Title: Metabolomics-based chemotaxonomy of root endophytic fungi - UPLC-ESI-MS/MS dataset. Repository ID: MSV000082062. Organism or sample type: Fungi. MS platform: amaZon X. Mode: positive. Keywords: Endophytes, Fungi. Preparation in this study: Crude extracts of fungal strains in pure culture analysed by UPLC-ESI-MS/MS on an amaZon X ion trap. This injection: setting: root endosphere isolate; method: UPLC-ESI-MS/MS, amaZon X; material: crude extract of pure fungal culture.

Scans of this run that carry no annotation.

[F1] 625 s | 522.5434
BIG PEAKS (50-100%):
184.037, 504.309
MID-SIZE PEAKS (10-50%):
505.327
SMALL PEAKS (0-10%):
185.009, 506.319

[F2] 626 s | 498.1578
BIG PEAKS (50-100%):
478.342, 480.334
MID-SIZE PEAKS (10-50%):
184.022, 479.365, 481.300
SMALL PEAKS (0-10%):
236.121, 480.789, 482.462

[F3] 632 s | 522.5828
BIG PEAKS (50-100%):
184.030, 504.306
MID-SIZE PEAKS (10-50%):
505.383, 506.240
SMALL PEAKS (0-10%):
184.994, 392.367, 395.295, 442.143, 443.158, 511.803

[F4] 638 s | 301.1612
BIG PEAKS (50-100%):
245.046
MID-SIZE PEAKS (10-50%):
181.053, 185.147, 246.031, 281.154, 282.113
SMALL PEAKS (0-10%):
188.991, 237.277, 240.178, 280.806

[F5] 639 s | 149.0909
BIG PEAKS (50-100%):
129.116

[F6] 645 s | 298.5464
BIG PEAKS (50-100%):
279.146, 280.077
MID-SIZE PEAKS (10-50%):
158.146, 171.022, 180.078, 198.183, 241.010, 263.053, 278.242, 281.132

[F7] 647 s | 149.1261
BIG PEAKS (50-100%):
128.928
MID-SIZE PEAKS (10-50%):
129.986, 130.957

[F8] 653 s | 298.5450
BIG PEAKS (50-100%):
279.192
MID-SIZE PEAKS (10-50%):
180.037, 268.302, 279.863, 280.122
SMALL PEAKS (0-10%):
158.179, 261.171, 269.189, 270.285, 278.221

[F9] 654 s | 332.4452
BIG PEAKS (50-100%):
240.248, 313.249
MID-SIZE PEAKS (10-50%):
241.267, 271.249, 287.142, 312.347, 314.248, 330.297
SMALL PEAKS (0-10%):
295.113, 296.252

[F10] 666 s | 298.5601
BIG PEAKS (50-100%):
180.141, 223.928, 279.178, 280.717
MID-SIZE PEAKS (10-50%):
186.865, 227.147, 268.084, 270.149, 271.178, 280.053

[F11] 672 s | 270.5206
BIG PEAKS (50-100%):
158.083
MID-SIZE PEAKS (10-50%):
102.045, 125.084, 169.147, 213.146, 214.157, 253.169
SMALL PEAKS (0-10%):
151.122, 155.084, 223.115

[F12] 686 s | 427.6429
BIG PEAKS (50-100%):
409.263
MID-SIZE PEAKS (10-50%):
285.152, 303.146, 339.192, 363.281, 365.187, 366.172, 381.315, 391.264, 410.293

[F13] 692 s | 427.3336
BIG PEAKS (50-100%):
365.200, 366.191, 409.219
MID-SIZE PEAKS (10-50%):
239.133, 285.104, 303.164, 367.304, 381.288, 391.243, 410.246

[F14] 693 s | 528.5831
BIG PEAKS (50-100%):
510.365, 511.314
MID-SIZE PEAKS (10-50%):
429.140
SMALL PEAKS (0-10%):
171.080, 273.125, 329.074, 428.101, 509.426, 509.740, 512.357

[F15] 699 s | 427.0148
BIG PEAKS (50-100%):
301.130, 409.260
MID-SIZE PEAKS (10-50%):
255.142, 283.177, 285.133, 365.131, 381.254, 407.246, 408.155, 410.321

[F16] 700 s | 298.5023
BIG PEAKS (50-100%):
280.089
MID-SIZE PEAKS (10-50%):
186.022, 245.112, 263.141, 269.257, 270.148, 279.255, 279.726, 280.952, 281.115

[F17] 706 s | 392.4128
BIG PEAKS (50-100%):
172.074, 174.082
MID-SIZE PEAKS (10-50%):
131.049, 145.075, 159.091, 161.122, 252.148, 266.159, 267.121, 268.130

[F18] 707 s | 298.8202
BIG PEAKS (50-100%):
113.132, 180.026, 181.044, 224.070, 243.169, 261.234, 279.251, 280.083, 281.243
MID-SIZE PEAKS (10-50%):
229.120

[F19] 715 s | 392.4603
BIG PEAKS (50-100%):
172.083, 174.104, 373.240
MID-SIZE PEAKS (10-50%):
145.096, 159.034, 266.163, 268.175, 364.289, 374.232, 375.198

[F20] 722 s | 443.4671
BIG PEAKS (50-100%):
311.283, 423.291, 424.284, 425.243
MID-SIZE PEAKS (10-50%):
315.178, 341.291, 361.033, 409.273, 410.270, 426.206

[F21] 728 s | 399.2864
BIG PEAKS (50-100%):
287.084, 379.226, 380.246, 381.279
MID-SIZE PEAKS (10-50%):
162.084, 273.034, 311.266, 353.397, 361.169, 382.118

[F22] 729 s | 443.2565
BIG PEAKS (50-100%):
423.328, 425.238
MID-SIZE PEAKS (10-50%):
187.107, 283.074, 311.286, 379.250, 397.148, 407.249, 424.296, 426.351

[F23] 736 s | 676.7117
BIG PEAKS (50-100%):
336.110, 350.114, 563.272
MID-SIZE PEAKS (10-50%):
218.053, 337.171, 449.160, 463.266, 549.177, 550.198, 564.296

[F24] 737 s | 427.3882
BIG PEAKS (50-100%):
212.019, 409.270
MID-SIZE PEAKS (10-50%):
213.022, 240.197, 391.272, 392.284, 393.270, 407.272, 408.282, 410.274

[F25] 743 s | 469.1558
BIG PEAKS (50-100%):
325.155
MID-SIZE PEAKS (10-50%):
299.119, 312.262, 325.362, 326.201, 406.225, 415.205, 423.308, 451.358, 452.266

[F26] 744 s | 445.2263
BIG PEAKS (50-100%):
427.243
MID-SIZE PEAKS (10-50%):
257.202, 285.138, 303.140, 317.193, 383.307, 385.285, 409.285, 428.268
SMALL PEAKS (0-10%):
381.285

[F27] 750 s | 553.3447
BIG PEAKS (50-100%):
419.142
MID-SIZE PEAKS (10-50%):
285.040, 420.151
SMALL PEAKS (0-10%):
264.117, 389.094, 473.203, 495.070, 533.272, 537.032, 549.272

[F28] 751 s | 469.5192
BIG PEAKS (50-100%):
312.367, 328.331, 415.120, 425.337, 450.325, 451.061, 452.244, 453.349
MID-SIZE PEAKS (10-50%):
325.053, 355.194

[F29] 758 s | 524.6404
BIG PEAKS (50-100%):
313.228, 359.185
MID-SIZE PEAKS (10-50%):
314.266, 357.653, 359.701, 360.172, 360.691, 479.117
SMALL PEAKS (0-10%):
331.216, 387.165

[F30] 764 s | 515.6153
BIG PEAKS (50-100%):
350.204
MID-SIZE PEAKS (10-50%):
350.712, 395.305, 415.214, 457.348, 496.338
SMALL PEAKS (0-10%):
416.172, 443.260, 497.325, 498.230

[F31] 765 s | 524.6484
BIG PEAKS (50-100%):
313.289, 327.135, 359.168, 360.182, 479.292
MID-SIZE PEAKS (10-50%):
359.722, 505.370, 506.235, 507.232, 508.384

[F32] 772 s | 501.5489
BIG PEAKS (50-100%):
482.326, 483.321
MID-SIZE PEAKS (10-50%):
313.318, 441.321, 443.275, 464.195, 467.291, 484.154, 484.371, 485.172

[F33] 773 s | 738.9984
BIG PEAKS (50-100%):
456.338, 474.388
MID-SIZE PEAKS (10-50%):
236.070, 457.325, 475.315, 482.368, 483.399, 500.341
SMALL PEAKS (0-10%):
628.440, 719.420

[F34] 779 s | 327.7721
BIG PEAKS (50-100%):
311.276
MID-SIZE PEAKS (10-50%):
310.230
SMALL PEAKS (0-10%):
187.230, 293.335, 309.304, 312.300

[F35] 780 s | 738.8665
BIG PEAKS (50-100%):
456.383, 482.357
MID-SIZE PEAKS (10-50%):
236.111, 457.380, 474.384, 475.361, 483.358, 500.364, 616.407, 736.344

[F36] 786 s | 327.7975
BIG PEAKS (50-100%):
186.195, 284.267
MID-SIZE PEAKS (10-50%):
187.169, 285.280, 311.188
SMALL PEAKS (0-10%):
244.053, 251.178, 269.223, 308.042, 308.936

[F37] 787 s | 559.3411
BIG PEAKS (50-100%):
539.342, 540.478, 541.363, 542.303
MID-SIZE PEAKS (10-50%):
298.207, 337.286, 457.269, 519.181, 540.099, 542.047

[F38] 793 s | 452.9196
BIG PEAKS (50-100%):
312.336
MID-SIZE PEAKS (10-50%):
310.332, 313.353
SMALL PEAKS (0-10%):
172.156, 184.219

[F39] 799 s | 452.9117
BIG PEAKS (50-100%):
312.358
MID-SIZE PEAKS (10-50%):
310.328, 313.343
SMALL PEAKS (0-10%):
172.194, 184.157, 314.326, 435.290

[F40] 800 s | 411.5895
BIG PEAKS (50-100%):
393.268
MID-SIZE PEAKS (10-50%):
173.040, 191.068, 394.286
SMALL PEAKS (0-10%):
175.082, 213.100, 215.109, 231.171, 269.194, 395.271

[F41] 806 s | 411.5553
BIG PEAKS (50-100%):
393.276
MID-SIZE PEAKS (10-50%):
191.076, 394.260
SMALL PEAKS (0-10%):
173.029, 175.074, 213.146, 215.137, 244.060, 269.121, 323.255

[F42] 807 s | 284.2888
BIG PEAKS (50-100%):
265.190
MID-SIZE PEAKS (10-50%):
102.113, 199.160, 213.178, 227.146, 247.204, 248.211, 266.222
SMALL PEAKS (0-10%):
149.164, 171.087

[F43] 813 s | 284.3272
BIG PEAKS (50-100%):
247.224, 265.191
MID-SIZE PEAKS (10-50%):
102.109, 116.050, 130.122, 149.109, 163.129, 248.173, 266.103, 267.019

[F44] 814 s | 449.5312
BIG PEAKS (50-100%):
313.149
MID-SIZE PEAKS (10-50%):
184.888, 305.154, 321.089, 335.227, 387.366, 393.236, 430.369, 431.271, 432.261

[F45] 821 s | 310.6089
BIG PEAKS (50-100%):
275.257, 293.247
MID-SIZE PEAKS (10-50%):
109.119, 135.086, 149.178, 163.140, 170.143, 177.131, 240.198, 276.204

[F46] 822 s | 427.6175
BIG PEAKS (50-100%):
409.281
MID-SIZE PEAKS (10-50%):
285.148, 303.160, 391.269, 408.335, 410.267
SMALL PEAKS (0-10%):
265.090, 286.178, 301.118, 339.216

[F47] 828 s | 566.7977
BIG PEAKS (50-100%):
341.322, 387.221
MID-SIZE PEAKS (10-50%):
342.312, 386.201, 387.718, 388.252, 388.740
SMALL PEAKS (0-10%):
359.295, 385.731, 507.318

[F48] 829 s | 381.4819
BIG PEAKS (50-100%):
212.990, 363.223
MID-SIZE PEAKS (10-50%):
109.053, 121.080, 253.148, 256.272, 338.152, 339.210, 362.397, 365.055

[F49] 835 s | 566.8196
BIG PEAKS (50-100%):
341.285, 387.223, 551.388
MID-SIZE PEAKS (10-50%):
387.722, 388.246, 435.224, 507.346, 547.321, 548.443, 549.355

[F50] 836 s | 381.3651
BIG PEAKS (50-100%):
157.042, 217.173, 249.134, 324.202, 361.262, 363.156
MID-SIZE PEAKS (10-50%):
145.014, 213.108, 340.053, 363.344

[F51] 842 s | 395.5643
BIG PEAKS (50-100%):
311.192, 377.267
MID-SIZE PEAKS (10-50%):
251.137, 269.191, 271.120, 293.201, 307.174, 312.165, 325.208, 378.265

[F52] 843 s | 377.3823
BIG PEAKS (50-100%):
157.117, 159.048, 171.113, 293.127
MID-SIZE PEAKS (10-50%):
185.124, 197.073, 199.134, 249.115, 251.173, 253.138

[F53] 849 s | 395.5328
BIG PEAKS (50-100%):
311.176, 377.260
MID-SIZE PEAKS (10-50%):
251.179, 269.180, 293.202, 294.154, 307.187, 312.208, 325.197, 378.260

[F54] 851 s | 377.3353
BIG PEAKS (50-100%):
157.049, 159.091, 171.069, 249.081, 251.107, 253.192, 293.174
MID-SIZE PEAKS (10-50%):
183.220, 197.055, 307.202

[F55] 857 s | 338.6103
BIG PEAKS (50-100%):
134.084, 267.161
MID-SIZE PEAKS (10-50%):
135.088, 266.061, 266.223
SMALL PEAKS (0-10%):
106.044, 107.025, 169.986, 281.074, 282.220

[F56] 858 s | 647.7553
BIG PEAKS (50-100%):
441.258
MID-SIZE PEAKS (10-50%):
329.092, 347.129, 385.194, 442.266, 591.271, 592.361
SMALL PEAKS (0-10%):
235.034, 291.060, 386.241

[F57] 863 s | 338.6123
BIG PEAKS (50-100%):
134.066, 266.158
MID-SIZE PEAKS (10-50%):
135.094, 149.083, 210.006, 267.124, 281.244, 282.291, 303.290, 321.239

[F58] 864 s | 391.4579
BIG PEAKS (50-100%):
148.993
MID-SIZE PEAKS (10-50%):
149.984, 166.960, 279.070
SMALL PEAKS (0-10%):
113.092, 259.845, 279.987, 375.203

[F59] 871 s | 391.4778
BIG PEAKS (50-100%):
148.999
MID-SIZE PEAKS (10-50%):
166.993, 279.003
SMALL PEAKS (0-10%):
113.148, 150.010, 259.767, 260.270, 268.167, 278.174, 280.046

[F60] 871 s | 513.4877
BIG PEAKS (50-100%):
439.215
MID-SIZE PEAKS (10-50%):
177.022, 274.085, 283.272, 311.214, 413.194, 440.271, 477.286, 495.248, 496.214

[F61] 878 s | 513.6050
BIG PEAKS (50-100%):
439.323, 479.267, 494.288, 495.331, 496.362
MID-SIZE PEAKS (10-50%):
283.220, 327.120, 436.314, 443.268, 469.357

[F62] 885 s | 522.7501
BIG PEAKS (50-100%):
270.294, 298.363
MID-SIZE PEAKS (10-50%):
299.363
SMALL PEAKS (0-10%):
270.718, 271.283, 300.283, 366.433, 463.287, 479.313, 488.462

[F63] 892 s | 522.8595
BIG PEAKS (50-100%):
270.332, 298.306
MID-SIZE PEAKS (10-50%):
271.310, 393.182, 463.413, 503.277, 504.558, 505.219, 505.396, 506.321

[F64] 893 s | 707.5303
BIG PEAKS (50-100%):
607.266, 663.469, 670.285
MID-SIZE PEAKS (10-50%):
423.209, 431.004, 432.011, 447.113, 586.460, 613.541, 673.264

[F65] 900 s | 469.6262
BIG PEAKS (50-100%):
237.178, 270.272, 283.099, 339.036, 354.969, 410.147, 418.713, 420.147, 424.181, 450.228

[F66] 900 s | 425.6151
BIG PEAKS (50-100%):
407.272
MID-SIZE PEAKS (10-50%):
178.089, 200.078, 247.116, 253.046, 255.022, 268.160, 337.254, 405.238, 406.256

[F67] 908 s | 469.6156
BIG PEAKS (50-100%):
299.126, 323.108, 337.112, 339.150, 342.145, 349.333, 385.173, 426.236, 450.883, 451.320

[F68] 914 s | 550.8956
BIG PEAKS (50-100%):
298.339
MID-SIZE PEAKS (10-50%):
299.307, 393.197
SMALL PEAKS (0-10%):
343.145, 507.203, 519.270, 531.308, 532.416, 533.358, 535.294

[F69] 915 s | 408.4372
BIG PEAKS (50-100%):
350.246, 366.293
MID-SIZE PEAKS (10-50%):
226.155, 240.161, 268.162, 351.293, 364.279, 367.295, 380.242, 390.289

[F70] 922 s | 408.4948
BIG PEAKS (50-100%):
350.223, 366.323
MID-SIZE PEAKS (10-50%):
226.109, 240.143, 268.117, 364.258, 380.268, 389.249, 390.328, 391.279

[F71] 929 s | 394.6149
BIG PEAKS (50-100%):
134.103
MID-SIZE PEAKS (10-50%):
322.232, 323.234
SMALL PEAKS (0-10%):
135.123, 210.087, 252.184, 282.217, 324.249

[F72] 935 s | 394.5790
BIG PEAKS (50-100%):
134.080
MID-SIZE PEAKS (10-50%):
135.122, 282.195, 322.223, 323.195
SMALL PEAKS (0-10%):
268.106, 269.157, 308.290, 324.205, 335.241

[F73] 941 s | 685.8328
BIG PEAKS (50-100%):
387.709, 515.328, 631.303
MID-SIZE PEAKS (10-50%):
212.053, 419.116, 451.495, 615.366, 629.303, 666.579, 681.585

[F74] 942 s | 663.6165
BIG PEAKS (50-100%):
551.279, 607.328
MID-SIZE PEAKS (10-50%):
495.282, 496.212, 552.281, 608.305
SMALL PEAKS (0-10%):
497.221, 553.250, 609.306

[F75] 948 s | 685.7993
BIG PEAKS (50-100%):
515.321
MID-SIZE PEAKS (10-50%):
428.084, 429.365, 489.391, 514.209, 609.209, 647.303, 655.304, 667.329, 667.838

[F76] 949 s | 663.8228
BIG PEAKS (50-100%):
551.285, 607.331
MID-SIZE PEAKS (10-50%):
495.265, 496.257, 552.268, 608.284
SMALL PEAKS (0-10%):
497.201, 549.302, 552.741, 553.309

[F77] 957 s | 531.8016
BIG PEAKS (50-100%):
195.047, 349.159
MID-SIZE PEAKS (10-50%):
251.091, 359.218, 463.227, 485.056, 512.387, 513.423, 515.217, 516.200

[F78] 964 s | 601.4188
BIG PEAKS (50-100%):
349.178
MID-SIZE PEAKS (10-50%):
350.138, 459.280, 599.409
SMALL PEAKS (0-10%):
318.292, 319.253, 460.222, 525.420, 545.256, 585.333

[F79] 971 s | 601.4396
BIG PEAKS (50-100%):
349.174, 599.429
MID-SIZE PEAKS (10-50%):
459.273, 531.405, 543.418
SMALL PEAKS (0-10%):
317.059, 350.234, 545.401, 581.157, 584.458

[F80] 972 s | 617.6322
BIG PEAKS (50-100%):
599.430
MID-SIZE PEAKS (10-50%):
339.344, 393.167, 519.379, 525.455, 531.354, 543.449, 573.405, 600.372
SMALL PEAKS (0-10%):
437.072

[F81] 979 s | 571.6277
BIG PEAKS (50-100%):
235.092, 371.196
MID-SIZE PEAKS (10-50%):
291.145, 359.147, 372.178, 519.501, 552.419, 553.365, 554.399, 555.360

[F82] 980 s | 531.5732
BIG PEAKS (50-100%):
195.098, 251.002, 349.168, 395.346, 513.355
MID-SIZE PEAKS (10-50%):
287.167, 396.212, 485.284, 512.459, 529.443

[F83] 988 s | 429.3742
BIG PEAKS (50-100%):
165.083, 261.131, 410.293
MID-SIZE PEAKS (10-50%):
283.222, 301.152, 311.248, 313.028, 314.172, 331.314, 411.301

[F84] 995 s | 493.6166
BIG PEAKS (50-100%):
381.238
MID-SIZE PEAKS (10-50%):
269.069, 382.221
SMALL PEAKS (0-10%):
383.257

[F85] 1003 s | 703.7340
BIG PEAKS (50-100%):
419.148, 569.273
MID-SIZE PEAKS (10-50%):
263.053, 265.053, 420.216, 421.211, 467.054, 569.413, 570.203, 570.353

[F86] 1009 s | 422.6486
BIG PEAKS (50-100%):
336.227
MID-SIZE PEAKS (10-50%):
134.087, 148.074, 296.204, 337.249, 350.269
SMALL PEAKS (0-10%):
135.137, 322.260, 338.274, 351.265

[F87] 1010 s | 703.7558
BIG PEAKS (50-100%):
383.068, 419.128, 513.178, 531.351, 569.341, 588.711, 670.171, 693.947
MID-SIZE PEAKS (10-50%):
472.235, 686.291

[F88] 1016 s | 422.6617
BIG PEAKS (50-100%):
336.238
MID-SIZE PEAKS (10-50%):
134.103, 148.111, 337.246, 350.238
SMALL PEAKS (0-10%):
296.251, 322.224, 323.168, 338.241, 351.286

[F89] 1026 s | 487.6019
BIG PEAKS (50-100%):
305.132
MID-SIZE PEAKS (10-50%):
306.091, 315.148, 420.187, 437.335, 441.312, 468.325, 469.212, 470.313, 471.323

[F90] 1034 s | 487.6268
BIG PEAKS (50-100%):
305.072, 469.319, 471.342
MID-SIZE PEAKS (10-50%):
231.089, 359.147, 437.409, 441.239, 443.249, 445.178, 470.403

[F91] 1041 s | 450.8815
BIG PEAKS (50-100%):
190.140, 322.184
MID-SIZE PEAKS (10-50%):
134.116, 210.107, 306.146, 312.266, 323.207, 378.239, 379.347, 394.259

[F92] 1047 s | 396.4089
BIG PEAKS (50-100%):
130.137, 340.321
MID-SIZE PEAKS (10-50%):
341.378
SMALL PEAKS (0-10%):
131.158, 134.080, 284.236, 311.193, 323.273, 377.232, 394.422

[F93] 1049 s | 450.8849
BIG PEAKS (50-100%):
312.346
MID-SIZE PEAKS (10-50%):
190.113, 239.164, 310.314, 322.226, 323.179, 324.218, 337.055, 379.300, 432.427

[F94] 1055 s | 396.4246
BIG PEAKS (50-100%):
130.086, 134.087, 340.374
MID-SIZE PEAKS (10-50%):
303.264, 311.204, 322.226, 323.299, 341.334, 377.282, 394.394

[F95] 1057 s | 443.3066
BIG PEAKS (50-100%):
261.068
MID-SIZE PEAKS (10-50%):
311.166, 315.136, 315.691, 329.204, 397.233, 424.357, 425.227, 426.366, 427.257

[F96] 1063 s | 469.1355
BIG PEAKS (50-100%):
337.126, 339.144
MID-SIZE PEAKS (10-50%):
299.195, 327.200, 328.675, 341.177, 355.024, 377.249, 412.282, 434.273

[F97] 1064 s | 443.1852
BIG PEAKS (50-100%):
260.961, 306.827, 315.142, 397.104
MID-SIZE PEAKS (10-50%):
302.109, 325.325, 327.210, 387.274, 387.706, 425.204

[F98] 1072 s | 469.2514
BIG PEAKS (50-100%):
337.158, 339.165
MID-SIZE PEAKS (10-50%):
299.175, 327.173, 328.135, 341.124, 385.189, 399.255, 420.225, 434.263

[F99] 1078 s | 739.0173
BIG PEAKS (50-100%):
456.383, 482.358
MID-SIZE PEAKS (10-50%):
236.091, 457.384, 474.379, 475.354, 483.347, 500.406
SMALL PEAKS (0-10%):
458.466, 501.370

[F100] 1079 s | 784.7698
BIG PEAKS (50-100%):
502.282, 711.497, 751.351, 771.928
MID-SIZE PEAKS (10-50%):
476.178, 522.290, 613.398, 619.509, 740.561, 767.959

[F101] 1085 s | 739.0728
BIG PEAKS (50-100%):
456.340, 474.361, 482.340
MID-SIZE PEAKS (10-50%):
236.085, 457.371, 475.388, 483.316, 500.412
SMALL PEAKS (0-10%):
237.150, 458.390

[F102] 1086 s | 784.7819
BIG PEAKS (50-100%):
502.377, 751.816, 759.409, 760.432, 774.428
MID-SIZE PEAKS (10-50%):
504.210, 618.647, 722.521, 764.897, 766.053

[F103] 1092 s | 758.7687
BIG PEAKS (50-100%):
601.508
MID-SIZE PEAKS (10-50%):
323.821, 502.373, 602.454, 602.697, 664.404, 665.380, 710.329, 726.607, 756.654

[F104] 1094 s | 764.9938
BIG PEAKS (50-100%):
482.373
MID-SIZE PEAKS (10-50%):
483.356, 500.368, 501.384
SMALL PEAKS (0-10%):
236.070, 438.412, 484.370, 575.482, 623.500, 745.443

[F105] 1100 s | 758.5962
BIG PEAKS (50-100%):
601.454, 602.455
MID-SIZE PEAKS (10-50%):
429.000, 666.241, 710.311, 714.393, 733.200, 738.239, 741.018, 749.375

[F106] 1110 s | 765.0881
BIG PEAKS (50-100%):
482.388, 500.379
MID-SIZE PEAKS (10-50%):
483.388
SMALL PEAKS (0-10%):
236.077, 501.372, 624.955, 664.411, 685.705, 718.833, 719.406

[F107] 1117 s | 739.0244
BIG PEAKS (50-100%):
456.375, 474.356, 482.333
MID-SIZE PEAKS (10-50%):
236.145, 457.389, 475.365, 483.389, 500.338
SMALL PEAKS (0-10%):
237.087, 599.488

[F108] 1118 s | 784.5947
BIG PEAKS (50-100%):
722.675, 723.995, 724.401
MID-SIZE PEAKS (10-50%):
684.473, 685.483, 687.836, 723.379, 735.861, 736.824, 766.327

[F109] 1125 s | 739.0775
BIG PEAKS (50-100%):
456.364, 474.362
MID-SIZE PEAKS (10-50%):
236.119, 457.386, 475.319, 482.395, 483.304, 500.328
SMALL PEAKS (0-10%):
599.469, 692.658

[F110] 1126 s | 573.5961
BIG PEAKS (50-100%):
513.716, 527.751
MID-SIZE PEAKS (10-50%):
511.762, 514.715, 525.777, 526.860, 528.793, 532.793, 533.395, 534.134

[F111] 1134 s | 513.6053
BIG PEAKS (50-100%):
485.726, 486.852, 488.490, 489.072, 490.292, 495.729, 505.232, 506.188, 507.006, 511.706

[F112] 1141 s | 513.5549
BIG PEAKS (50-100%):
485.655, 486.668, 487.850, 495.740, 506.614
MID-SIZE PEAKS (10-50%):
489.180, 492.209, 494.125, 494.660, 504.457

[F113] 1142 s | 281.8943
BIG PEAKS (50-100%):
180.051
MID-SIZE PEAKS (10-50%):
181.081, 182.030, 247.213, 265.257
SMALL PEAKS (0-10%):
121.144, 135.161, 152.981, 205.059, 248.062

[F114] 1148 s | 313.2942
BIG PEAKS (50-100%):
109.082, 257.211, 289.727, 296.182
MID-SIZE PEAKS (10-50%):
121.059, 139.104, 253.982, 258.178, 285.883, 294.209

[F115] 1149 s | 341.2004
BIG PEAKS (50-100%):
109.065, 135.089, 165.210, 285.220, 294.888
MID-SIZE PEAKS (10-50%):
111.072, 265.046, 266.241, 282.022, 295.805

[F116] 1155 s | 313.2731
BIG PEAKS (50-100%):
109.110
MID-SIZE PEAKS (10-50%):
111.055, 123.061, 221.245, 257.092, 266.909, 269.742, 283.794, 291.180, 293.793

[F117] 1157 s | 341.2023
BIG PEAKS (50-100%):
137.139, 265.085, 285.268, 294.715, 299.147, 323.079
MID-SIZE PEAKS (10-50%):
321.367, 322.223, 328.699, 339.147

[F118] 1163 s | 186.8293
BIG PEAKS (50-100%):
115.990, 140.990, 143.865, 154.897, 161.116, 162.834, 163.914, 166.989, 182.990
MID-SIZE PEAKS (10-50%):
161.928
